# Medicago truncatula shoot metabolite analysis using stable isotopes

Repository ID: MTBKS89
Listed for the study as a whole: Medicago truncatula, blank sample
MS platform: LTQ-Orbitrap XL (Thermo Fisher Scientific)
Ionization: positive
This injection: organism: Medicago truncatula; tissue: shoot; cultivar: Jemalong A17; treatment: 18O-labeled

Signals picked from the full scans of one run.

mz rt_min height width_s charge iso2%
1073.567 35.78 1.1e7 16 1 -
1071.563 35.78 3.5e6 16 1 -
1069.558 35.78 2.9e6 16 1 -
249.206 36.45 2.4e6 17 1 1
271.188 36.45 2.0e6 17 1 1
387.181 36.58 8.5e6 11 1 2
404.207 36.58 7.4e6 11 1 2
432.239 36.58 5.3e6 16 1 3
409.163 36.58 3.1e6 14 1 2
790.381 36.58 2.0e6 9 1 12
795.336 36.58 1.3e6 11 1 12
1161.571 37.16 3.4e6 14 1 32
1159.567 37.16 1.7e6 14 1 -
929.514 37.69 1.2e6 13 1 45
476.278 37.90 1.4e6 12 1 4
518.325 40.32 2.3e6 13 1 7
478.294 40.40 2.3e6 13 1 5
497.312 40.86 1.1e6 12 1 7
358.368 41.02 2.0e6 9 1 3
478.294 41.18 1.0e6 13 1 5
518.325 41.24 1.1e6 15 1 6
374.363 41.37 1.7e6 11 1 2
782.570 41.75 1.3e6 564 1 -
170.097 41.82 7.3e5 13 1 -
213.149 41.88 9.8e5 13 1 -
215.153 41.88 8.6e5 13 1 -
740.524 43.06 1.5e6 207 - -
454.294 43.76 1.8e6 15 1 4
520.341 44.20 2.0e6 20 1 6
338.342 45.23 4.2e6 76 1 3
715.549 45.49 8.7e5 62 1 12
520.341 45.79 7.6e5 27 1 5
843.488 46.03 8.6e5 18 1 18
758.570 46.09 4.8e6 567 1 9
763.489 46.90 1.2e6 43 - -
770.579 47.32 1.0e6 113 - -
775.534 47.35 7.7e5 105 1 -
771.505 47.55 1.0e6 12 1 20
714.508 47.77 1.9e6 152 - -
715.511 48.00 8.7e5 151 1 -
937.587 48.29 1.4e6 62 - -
591.499 48.47 2.4e6 69 1 9
932.632 48.51 2.3e6 58 1 17
753.552 48.51 7.3e5 64 - -
827.493 48.57 1.4e6 13 1 20
822.537 48.57 9.8e5 12 1 20
787.500 48.57 9.6e5 12 1 22
615.499 49.41 2.1e6 50 - -
825.477 49.51 1.8e6 11 1 21
820.522 49.51 9.8e5 11 1 20
794.579 49.60 3.3e6 54 1 13
799.534 49.60 1.7e6 56 1 13
616.503 49.60 9.6e5 50 - -
680.481 50.71 1.4e6 102 1 11
663.455 50.71 8.9e5 98 1 -
280.264 51.35 1.5e6 13 1 2
829.508 51.86 1.8e6 17 1 22
824.553 51.86 1.2e6 19 1 21
960.663 52.15 1.2e6 44 1 -
965.618 52.30 9.8e5 44 1 18
813.513 54.14 2.2e6 19 1 22
808.558 54.14 9.6e5 19 1 21
811.498 54.92 2.2e6 23 1 21
806.543 54.92 9.2e5 18 1 20
282.279 54.98 3.2e6 14 1 2
628.196 55.23 1.0e6 14 1 30
803.565 55.46 7.6e5 39 1 13
796.595 56.80 9.5e5 16 1 15
801.550 56.84 1.1e6 16 1 13
1121.625 56.87 1.1e6 8 1 40
